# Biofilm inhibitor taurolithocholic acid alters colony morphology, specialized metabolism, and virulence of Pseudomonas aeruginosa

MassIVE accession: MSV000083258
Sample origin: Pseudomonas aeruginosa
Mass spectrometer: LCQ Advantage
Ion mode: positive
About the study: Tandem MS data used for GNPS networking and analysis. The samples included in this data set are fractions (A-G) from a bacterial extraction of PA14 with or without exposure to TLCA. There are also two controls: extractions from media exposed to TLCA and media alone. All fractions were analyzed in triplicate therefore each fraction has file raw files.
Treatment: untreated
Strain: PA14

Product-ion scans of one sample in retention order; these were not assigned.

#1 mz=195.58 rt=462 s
"Product m/z","Height"
"72.68","51"
"134.81","32"
"148.88","35"
"150.74","53"
"153.65","47"
"161.65","148"
"162.76","385"
"163.57","1000"
"166.74","112"
"176.23","69"
"177.62","64"
"178.75","59"
"180.27","109"
"181.28","403"
"193.48","110"
"195.53","130"

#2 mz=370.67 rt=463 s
"Product m/z","Height"
"128.82","20"
"146.84","36"
"240.38","24"
"258.86","99"
"324.55","41"
"347.06","101"
"354.73","1000"

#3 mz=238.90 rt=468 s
"Product m/z","Height"
"88.86","85"
"122.71","61"
"138.26","60"
"162.21","114"
"162.83","1000"
"165.16","23"
"175.09","106"
"176.77","131"
"189.56","57"
"194.70","37"
"202.58","34"
"208.85","72"
"219.84","159"
"220.84","111"
"224.70","318"
"238.93","65"

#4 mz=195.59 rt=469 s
"Product m/z","Height"
"106.59","36"
"131.09","39"
"133.99","35"
"148.82","61"
"150.90","63"
"151.64","30"
"162.71","359"
"163.59","1000"
"168.75","22"
"176.74","37"
"177.79","35"
"178.92","55"
"179.96","134"
"180.99","112"
"181.77","72"

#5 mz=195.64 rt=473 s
"Product m/z","Height"
"106.65","61"
"122.72","31"
"124.76","85"
"132.56","22"
"136.84","60"
"150.56","25"
"152.90","31"
"158.78","30"
"162.81","359"
"163.63","1000"
"176.55","44"
"178.58","42"
"180.54","178"
"181.33","310"
"182.07","72"
"183.62","31"
"195.45","59"

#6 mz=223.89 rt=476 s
"Product m/z","Height"
"138.65","122"
"164.54","851"
"177.94","368"
"191.70","889"
"195.61","251"
"206.48","394"
"208.69","89"
"222.15","589"
"224.00","1000"

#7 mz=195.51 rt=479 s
"Product m/z","Height"
"88.62","180"
"131.68","92"
"132.72","220"
"136.75","105"
"150.83","222"
"157.33","28"
"161.60","48"
"162.78","1000"
"163.62","417"
"176.98","402"
"177.93","146"
"179.92","20"
"181.07","685"

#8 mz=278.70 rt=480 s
"Product m/z","Height"
"148.82","569"
"203.83","113"
"204.56","1000"
"222.59","151"
"230.97","43"
"250.48","20"
"260.78","105"
"264.43","117"
"276.97","67"

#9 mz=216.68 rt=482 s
"Product m/z","Height"
"89.55","258"
"104.22","137"
"110.98","42"
"126.75","54"
"142.56","270"
"146.96","114"
"159.42","176"
"180.38","38"
"184.69","60"
"188.79","121"
"191.07","53"
"193.74","226"
"198.68","1000"
"202.39","426"
"216.89","289"

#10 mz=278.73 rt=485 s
"Product m/z","Height"
"148.89","751"
"202.80","42"
"203.86","174"
"204.47","1000"
"207.90","30"
"211.03","40"
"214.74","41"
"222.61","107"
"234.39","24"
"249.81","33"
"276.10","103"
"278.53","31"

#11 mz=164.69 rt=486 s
"Product m/z","Height"
"82.20","49"
"104.88","186"
"107.81","59"
"111.87","31"
"117.60","57"
"119.75","75"
"120.81","166"
"131.59","190"
"132.73","451"
"133.67","112"
"146.38","41"
"149.46","317"
"150.50","1000"

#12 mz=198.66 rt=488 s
"Product m/z","Height"
"98.75","38"
"110.30","39"
"110.99","62"
"113.82","53"
"117.95","38"
"120.87","354"
"125.05","223"
"134.94","72"
"138.83","36"
"154.70","61"
"161.88","235"
"162.74","263"
"165.70","33"
"166.41","138"
"179.00","42"
"179.87","121"
"180.83","1000"
"184.44","152"
"187.43","45"
"198.87","332"

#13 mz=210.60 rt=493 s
"Product m/z","Height"
"84.78","255"
"94.80","96"
"137.74","146"
"146.76","79"
"148.87","1000"
"151.04","431"
"152.96","102"
"163.64","386"
"164.91","141"
"174.65","182"
"177.62","530"
"192.65","793"
"195.20","420"
"200.80","29"
"210.74","498"

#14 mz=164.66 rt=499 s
"Product m/z","Height"
"80.66","112"
"105.03","176"
"106.53","271"
"108.65","242"
"117.63","166"
"120.55","435"
"131.28","287"
"132.77","862"
"133.46","649"
"134.73","60"
"136.63","181"
"138.46","161"
"147.09","70"
"149.56","1000"
"150.45","542"
"164.52","436"

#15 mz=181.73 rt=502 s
"Product m/z","Height"
"94.34","340"
"120.94","62"
"122.87","404"
"135.14","176"
"145.73","391"
"149.50","536"
"162.94","1000"
"164.01","401"
"165.97","242"
"167.15","886"
"168.80","178"
"182.13","185"

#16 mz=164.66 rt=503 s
"Product m/z","Height"
"105.77","103"
"106.74","254"
"117.73","237"
"119.01","115"
"119.64","512"
"120.75","154"
"121.36","96"
"131.62","223"
"132.60","641"
"133.69","347"
"134.67","65"
"145.88","80"
"146.77","215"
"148.25","85"
"149.49","1000"
"150.46","814"
"164.82","367"

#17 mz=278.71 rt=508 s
"Product m/z","Height"
"84.68","21"
"104.54","32"
"148.85","581"
"180.59","53"
"192.69","44"
"202.58","22"
"203.30","48"
"204.44","1000"
"205.16","85"
"219.07","42"
"222.65","101"
"243.34","33"
"249.53","40"

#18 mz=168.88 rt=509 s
"Product m/z","Height"
"84.40","31"
"94.60","32"
"98.65","40"
"106.49","205"
"108.37","21"
"122.88","182"
"136.67","217"
"140.59","46"
"149.73","68"
"150.71","1000"
"151.73","43"
"154.29","50"
"168.89","468"

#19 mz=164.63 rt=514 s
"Product m/z","Height"
"58.72","54"
"102.29","87"
"104.84","82"
"106.59","70"
"107.73","321"
"117.89","94"
"120.61","191"
"131.58","398"
"132.61","768"
"133.63","112"
"134.78","31"
"137.69","45"
"148.06","162"
"149.45","571"
"150.42","1000"
"162.48","109"
"164.87","80"

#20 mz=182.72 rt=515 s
"Product m/z","Height"
"104.75","31"
"122.44","23"
"126.56","175"
"136.30","20"
"149.55","31"
"150.59","56"
"154.69","1000"
"155.40","22"
"156.61","22"
"164.64","101"
"182.81","127"

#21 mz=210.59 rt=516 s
"Product m/z","Height"
"68.25","58"
"110.52","101"
"148.83","1000"
"150.85","119"
"152.75","27"
"154.82","60"
"156.67","126"
"168.56","94"
"174.84","163"
"177.53","219"
"178.41","49"
"182.80","61"
"184.89","27"
"188.63","23"
"192.71","232"
"196.36","216"

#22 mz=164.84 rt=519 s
"Product m/z","Height"
"103.05","174"
"107.56","128"
"117.12","23"
"119.88","32"
"120.65","137"
"132.73","862"
"133.57","125"
"135.58","65"
"138.62","60"
"146.08","195"
"146.98","42"
"149.51","231"
"150.46","1000"
"164.89","61"

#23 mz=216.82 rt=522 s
"Product m/z","Height"
"110.61","586"
"129.22","132"
"137.89","94"
"146.87","71"
"159.78","240"
"172.17","99"
"180.70","77"
"184.59","52"
"188.89","149"
"190.34","88"
"192.62","115"
"195.76","133"
"198.79","1000"
"216.82","261"

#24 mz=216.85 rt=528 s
"Product m/z","Height"
"71.81","116"
"110.69","334"
"112.84","207"
"129.06","99"
"142.92","178"
"146.27","59"
"160.63","44"
"162.88","63"
"169.82","36"
"184.64","88"
"188.36","195"
"197.97","325"
"198.80","1000"
"202.71","145"
"207.75","237"
"217.03","169"

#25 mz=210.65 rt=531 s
"Product m/z","Height"
"73.57","65"
"80.65","118"
"94.21","72"
"108.70","155"
"112.56","146"
"120.54","189"
"138.92","44"
"140.74","140"
"146.92","119"
"148.80","1000"
"177.67","34"
"178.66","510"
"181.51","195"
"192.89","466"
"193.97","133"
"195.21","272"
"210.90","417"

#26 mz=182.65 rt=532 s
"Product m/z","Height"
"94.76","32"
"96.98","25"
"104.94","46"
"126.63","169"
"146.85","20"
"149.70","27"
"154.04","94"
"154.73","1000"
"164.60","147"
"182.84","54"

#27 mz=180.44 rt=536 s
"Product m/z","Height"
"95.81","75"
"117.75","49"
"122.76","303"
"134.65","32"
"136.48","76"
"137.44","146"
"144.79","60"
"147.73","141"
"148.84","188"
"149.71","288"
"161.87","101"
"162.72","1000"
"165.51","160"
"166.68","46"

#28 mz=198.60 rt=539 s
"Product m/z","Height"
"107.93","44"
"122.85","156"
"151.65","116"
"162.97","84"
"165.80","128"
"166.75","191"
"180.54","1000"
"183.23","36"
"184.32","80"
"198.95","84"

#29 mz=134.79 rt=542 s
"Product m/z","Height"
"42.57","108"
"44.70","220"
"72.66","1000"
"87.63","302"
"88.69","901"
"92.62","275"
"98.69","238"
"101.73","334"
"106.74","124"
"107.41","79"
"116.66","944"
"119.46","643"
"120.81","129"
"124.56","303"
"134.73","203"

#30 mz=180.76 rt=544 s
"Product m/z","Height"
"92.94","61"
"104.67","198"
"105.32","56"
"108.88","45"
"116.31","48"
"117.53","167"
"122.62","153"
"148.57","365"
"161.46","72"
"162.70","1000"
"165.65","43"
"166.30","27"
"180.82","223"
